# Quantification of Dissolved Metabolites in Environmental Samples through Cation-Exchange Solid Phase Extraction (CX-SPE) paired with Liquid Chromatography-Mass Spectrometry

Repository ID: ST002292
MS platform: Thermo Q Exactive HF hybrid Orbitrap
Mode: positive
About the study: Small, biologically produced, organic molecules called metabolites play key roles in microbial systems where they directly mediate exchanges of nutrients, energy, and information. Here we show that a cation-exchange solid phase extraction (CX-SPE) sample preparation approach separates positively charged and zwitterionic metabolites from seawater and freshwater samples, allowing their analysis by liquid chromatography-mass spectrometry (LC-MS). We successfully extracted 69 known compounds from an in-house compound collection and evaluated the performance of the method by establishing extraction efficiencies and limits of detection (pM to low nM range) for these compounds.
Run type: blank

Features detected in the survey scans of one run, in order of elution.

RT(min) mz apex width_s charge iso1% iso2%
3.58 428.089 6.7e4 15 - - -
3.58 170.078 2.2e4 10 - - -
3.58 252.940 2.1e4 7 - - -
3.58 179.126 1.9e4 15 - - -
3.58 167.118 1.9e4 13 - - -
3.58 172.059 1.8e4 9 - - -
3.58 352.321 1.8e4 13 - - -
3.58 480.122 1.7e4 9 - - -
3.59 125.079 5.8e4 18 - - -
3.59 148.051 4.8e4 37 - - -
3.59 126.078 2.9e4 29 - - -
3.59 67.030 2.1e4 32 - - -
3.59 163.087 1.7e4 8 - - -
3.59 474.144 1.7e4 12 - - -
3.61 194.129 2.1e4 18 - - -
3.61 421.233 1.6e4 9 - - -
3.62 171.067 5.4e4 29 - - -
3.62 97.084 3.6e4 20 - - -
3.62 227.274 2.1e4 15 - - -
3.62 164.136 1.5e4 11 - - -
3.64 479.118 1.0e5 20 - - -
3.64 331.202 2.8e4 166 - - -
3.64 439.211 1.8e4 7 - - -
3.64 137.082 1.7e4 9 - - -
3.64 283.165 1.7e4 15 - - -
3.64 100.051 1.6e4 5 - - -
3.64 251.985 1.6e4 9 - - -
3.65 151.050 1.9e4 16 - - -
3.65 127.050 1.9e4 5 - - -
3.67 151.033 2.4e4 43 - - -
3.67 82.049 1.6e4 6 - - -
3.68 141.102 1.7e4 20 - - -
3.68 115.050 1.7e4 8 - - -
3.68 161.096 1.6e4 12 - - -
3.70 209.129 2.4e4 13 - - -
3.70 461.139 2.4e4 11 - - -
3.70 113.060 2.3e4 90 - - -
3.70 288.144 2.1e4 11 - - -
3.70 132.056 1.8e4 8 - - -
3.70 109.102 1.6e4 8 - - -
3.72 154.080 1.3e5 14 - - -
3.72 358.162 2.5e4 25 - - -
3.72 406.203 2.1e4 12 - - -
3.72 383.134 2.1e4 20 - - -
3.72 299.160 2.0e4 24 - - -
3.73 176.001 4.5e4 4 - - -
3.73 150.091 2.1e4 26 - - -
3.73 452.322 2.0e4 17 - - -
3.73 255.207 1.9e4 18 - - -
3.75 173.100 6.8e4 8 - - -
3.75 179.064 2.2e4 41 - - -
3.75 416.215 1.9e4 12 - - -
3.75 237.077 1.7e4 6 - - -
3.76 485.064 4.6e4 5 - - -
3.76 273.976 4.3e4 5 - - -
3.76 174.106 2.6e4 5 - - -
3.76 696.151 2.5e4 5 - - -
3.76 108.045 1.7e4 10 - - -
3.76 410.375 1.7e4 8 - - -
3.78 257.151 8.6e4 21 - - -
3.78 346.118 4.7e4 4 - - -
3.78 177.066 2.5e4 22 - - -
3.78 126.055 2.4e4 12 - - -
3.78 313.144 2.3e4 4 - - -
3.78 112.062 2.3e4 15 - - -
3.78 298.176 2.3e4 66 - - -
3.78 252.138 2.2e4 24 - - -
3.78 179.126 2.1e4 16 - - -
3.78 152.118 1.8e4 16 - - -
3.78 406.057 1.8e4 11 - - -
3.78 308.197 1.6e4 21 - - -
3.78 354.337 1.6e4 7 - - -
3.78 140.034 1.5e4 7 - - -
3.79 165.066 5.2e4 7 - - -
3.79 217.107 2.4e4 19 - - -
3.79 195.088 2.3e4 43 - - -
3.79 220.169 2.3e4 8 - - -
3.79 207.124 2.3e4 47 - - -
3.79 140.107 2.2e4 43 - - -
3.79 150.066 2.0e4 20 - - -
3.79 105.034 1.9e4 18 - - -
3.79 108.081 1.9e4 8 - - -
3.79 240.142 1.7e4 15 - - -
3.79 536.165 1.7e4 8 - - -
3.79 240.232 1.6e4 6 - - -
3.81 224.100 2.3e4 24 - - -
3.81 227.272 2.1e4 8 - - -
3.81 143.118 1.8e4 15 - - -
3.81 300.202 1.8e4 11 - - -
3.81 163.123 1.8e4 7 - - -
3.81 216.124 1.7e4 7 - - -
3.81 371.327 1.6e4 13 - - -
3.81 168.102 1.6e4 13 - - -
3.82 110.060 1.4e5 8 - - -
3.82 230.118 1.6e4 8 - - -
3.82 96.058 1.6e4 17 - - -
3.84 411.109 4.0e4 20 - - -
3.84 215.103 2.3e4 49 - - -
3.84 167.045 1.9e4 14 - - -
3.84 439.211 1.7e4 9 - - -
